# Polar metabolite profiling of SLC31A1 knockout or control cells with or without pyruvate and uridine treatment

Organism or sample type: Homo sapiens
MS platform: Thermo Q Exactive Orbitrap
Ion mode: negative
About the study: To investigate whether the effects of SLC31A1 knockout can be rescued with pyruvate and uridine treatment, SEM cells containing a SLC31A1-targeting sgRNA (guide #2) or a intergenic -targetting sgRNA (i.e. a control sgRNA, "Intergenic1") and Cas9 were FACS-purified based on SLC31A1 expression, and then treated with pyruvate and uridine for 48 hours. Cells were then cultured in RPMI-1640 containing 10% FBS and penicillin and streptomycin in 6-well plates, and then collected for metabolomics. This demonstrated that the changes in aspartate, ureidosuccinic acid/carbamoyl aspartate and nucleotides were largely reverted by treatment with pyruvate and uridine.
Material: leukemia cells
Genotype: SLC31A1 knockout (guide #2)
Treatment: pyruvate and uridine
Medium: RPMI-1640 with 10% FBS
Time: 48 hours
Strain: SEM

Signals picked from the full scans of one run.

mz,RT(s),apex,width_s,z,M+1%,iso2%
427.054,594,6.8e6,13,1,13,5
323.029,594,2.7e6,12,1,11,-
408.047,594,1.8e6,13,-,-,-
426.056,594,1.5e6,13,-,-,-
302.534,597,1.6e6,13,1,6,-
94.981,597,5.3e6,45,-,-,-
75.009,599,1.2e7,6,-,-,-
341.073,599,2.8e6,27,-,-,-
425.039,600,3.4e6,9,-,-,-
407.028,600,2.8e6,9,1,13,-
145.014,602,1.7e7,13,1,5,1
101.024,602,7.2e6,19,1,4,-
135.030,602,3.8e6,18,-,-,-
163.025,603,2.5e7,17,1,6,1
207.015,603,2.3e7,15,1,7,1
75.009,603,1.6e7,6,1,2,1
423.023,603,7.7e6,8,1,14,-
415.037,603,4.5e6,11,1,14,3
422.027,603,1.8e6,9,-,-,-
75.009,606,1.4e7,11,-,-,-
105.019,611,8.4e6,17,-,-,-
177.004,620,2.0e6,17,1,5,-
175.025,622,1.0e8,6,1,7,1
105.019,622,2.2e7,15,1,3,1
96.970,622,8.3e6,18,-,-,-
170.994,622,3.2e6,9,1,7,-
128.035,622,2.8e6,26,-,-,-
146.046,622,2.7e6,6,-,-,-
257.981,622,2.5e6,4,-,-,-
99.009,622,2.3e6,27,-,-,-
88.988,622,1.7e6,6,-,-,-
115.004,623,5.1e6,12,1,4,-
133.014,625,3.6e7,11,1,4,1
349.022,625,1.8e6,12,1,10,-
123.999,628,1.9e6,57,-,-,-
179.056,629,1.7e7,15,1,6,1
321.047,629,1.9e6,11,-,-,-
393.012,630,3.4e6,20,1,13,-
425.027,635,2.1e6,21,-,-,-
394.966,637,1.3e7,3,1,15,9
257.981,637,4.1e6,3,-,-,-
306.986,637,2.3e6,3,1,11,7
135.030,638,2.1e8,20,1,5,1
207.015,638,4.4e7,18,1,7,2
135.035,640,1.6e6,20,-,-,-
415.037,641,2.0e6,20,1,15,4
423.023,641,6.2e7,21,1,15,-
422.027,641,1.4e7,21,-,-,-
94.981,641,4.1e6,14,-,-,-
379.033,645,4.5e6,23,-,-,-
565.049,646,4.0e6,12,1,19,-
363.038,646,2.7e6,22,1,15,-
402.996,650,1.3e7,13,1,11,3
138.020,655,3.4e6,12,-,-,-
94.981,656,4.4e6,23,-,-,-
341.073,664,2.2e6,13,1,11,4
118.999,666,1.9e7,14,1,3,1
335.007,666,4.1e6,12,1,10,3
335.043,672,8.7e6,17,1,11,-
402.012,672,3.6e6,14,1,8,2
334.047,672,2.2e6,15,-,-,-
88.988,678,3.9e6,6,-,-,-
267.036,679,4.8e6,12,1,8,-
279.036,679,1.6e6,11,1,9,2
425.038,679,3.0e6,5,1,14,-
165.041,682,3.0e7,18,1,6,1
427.054,682,2.2e6,12,1,14,4
209.030,684,1.5e7,18,1,6,2
88.988,686,7.1e7,8,1,2,1
148.955,686,1.6e6,14,-,-,-
220.940,687,4.4e6,14,-,-,-
307.012,688,3.8e6,11,-,-,-
154.014,698,2.1e6,8,-,-,-
88.988,702,1.9e7,8,-,-,-
106.996,702,2.4e6,54,-,-,-
154.014,704,2.9e6,14,1,6,-
213.982,705,2.2e6,21,1,8,4
442.018,707,2.9e6,15,-,-,-
111.009,712,2.0e6,23,-,-,-
197.987,713,2.3e8,17,1,8,4
153.997,713,1.1e8,18,1,6,5
191.020,713,1.8e7,17,1,7,2
123.999,713,1.6e7,17,1,6,5
106.996,713,8.3e6,17,1,9,8
152.989,713,5.4e6,17,1,15,14
122.991,713,2.2e6,18,1,7,21
108.004,713,1.8e6,9,1,11,10
363.038,722,2.2e6,20,-,-,-
94.981,725,5.0e6,17,-,-,-
381.049,727,7.4e6,15,1,13,3
380.053,727,1.8e6,15,-,-,-
319.031,733,1.6e6,15,1,13,-
135.030,735,1.7e6,20,-,-,-
94.981,739,4.7e6,11,-,-,-
198.004,739,2.0e6,71,1,8,-
94.981,750,4.6e6,11,-,-,-
337.042,750,4.4e6,13,1,11,3
116.983,750,4.3e6,22,-,-,-
135.030,759,2.8e6,152,1,4,-
347.026,762,9.5e6,17,1,14,3
189.004,764,4.1e6,12,1,6,1
337.042,779,3.3e6,25,1,11,3
127.004,782,4.3e6,12,-,-,-
320.063,799,6.0e6,11,1,12,2
302.052,799,3.0e6,11,1,12,2
347.026,823,3.5e6,19,1,13,3
94.981,833,3.6e6,6,-,-,-
94.981,840,3.6e6,8,-,-,-
173.105,846,2.9e6,23,1,7,-
94.981,867,3.4e6,8,-,-,-
94.981,878,3.5e6,5,-,-,-
410.960,880,9.9e6,20,1,16,8
94.981,883,3.6e6,5,-,-,-
94.981,891,3.6e6,9,-,-,-
94.981,912,3.5e6,22,-,-,-
94.981,936,3.3e6,5,-,-,-
94.981,945,3.5e6,12,-,-,-
94.981,956,3.4e6,11,-,-,-
94.981,975,3.3e6,6,-,-,-
94.981,982,3.3e6,11,-,-,-
94.981,1004,3.2e6,23,-,-,-
94.981,1066,4.4e6,19,-,-,-
203.987,1069,2.0e6,29,-,-,-
309.951,1069,1.9e6,26,-,-,-
122.968,1070,3.2e7,34,1,1,-
100.986,1070,9.9e6,34,-,-,-
204.971,1070,3.8e6,31,1,4,-
269.958,1070,3.6e6,26,-,-,-
145.984,1070,3.2e6,32,1,4,-
228.932,1071,7.2e7,28,1,3,-
440.861,1071,2.1e7,23,1,6,3
506.832,1071,1.3e7,23,1,6,-
546.824,1071,8.0e6,22,-,-,-
334.896,1072,4.7e7,24,1,4,2
166.957,1072,1.3e7,34,1,2,1
270.942,1072,2.8e6,26,-,-,-
80.012,1072,2.7e6,28,-,-,-
310.935,1072,2.6e6,23,-,-,-
293.920,1072,1.7e6,25,1,22,-
416.900,1072,1.7e6,23,1,9,-
359.892,1072,1.6e6,22,-,-,-
187.955,1072,1.6e6,26,1,11,-
144.976,1072,1.6e6,35,-,-,-
162.960,1073,8.4e7,31,1,1,1
930.694,1073,4.2e6,21,-,-,-
738.760,1073,2.5e6,19,-,-,-
202.953,1073,2.5e6,28,-,-,-
771.748,1073,2.3e6,19,1,15,-
376.907,1073,2.1e6,24,-,-,-
652.791,1073,1.9e6,22,1,22,-
368.384,1073,1.8e6,22,-,-,-
791.744,1073,1.7e6,19,-,-,-
400.868,1074,5.4e7,23,1,5,-
294.904,1074,4.1e7,26,-,-,-
347.886,1074,1.9e7,22,1,5,-
367.883,1074,1.7e7,21,-,-,-
612.800,1074,1.3e7,21,-,-,-
559.816,1074,3.1e6,19,-,-,-
579.812,1074,1.8e6,11,1,12,-
348.388,1074,1.6e6,21,2,56,-
268.924,1075,2.3e7,26,1,2,-
824.729,1075,8.5e6,21,-,-,-
718.764,1075,6.6e6,21,-,-,-
632.796,1075,3.9e6,16,-,-,-
665.781,1075,3.9e6,19,1,9,-
685.779,1075,3.2e6,20,1,12,-
314.900,1075,2.3e6,21,-,-,-
844.728,1075,1.6e6,19,-,-,-
188.939,1079,3.2e7,31,-,-,-
94.981,1089,4.0e6,53,-,-,-
416.842,1095,3.5e6,11,1,5,5
456.835,1095,1.7e6,12,1,6,-
244.906,1095,8.1e6,17,1,2,7
310.878,1095,5.5e6,15,1,4,6
350.871,1095,3.9e6,12,1,4,6
204.913,1098,8.8e6,26,-,-,-
178.934,1100,5.4e6,26,1,1,7
366.845,1100,1.8e6,19,1,4,13
326.852,1102,2.8e6,21,-,-,-
220.887,1104,5.9e6,20,1,2,15
138.942,1104,4.5e6,29,1,1,7
260.880,1104,4.0e6,20,1,2,14
182.931,1104,2.7e6,27,1,3,8
116.960,1106,4.1e6,29,-,-,-
95.986,1106,2.0e6,18,-,-,-
139.976,1106,1.6e6,23,-,-,-
94.981,1130,2.9e6,6,-,-,-
94.981,1144,2.9e6,12,-,-,-
94.981,1166,2.7e6,9,-,-,-
94.981,1180,2.7e6,17,-,-,-
94.981,1196,2.7e6,8,-,-,-
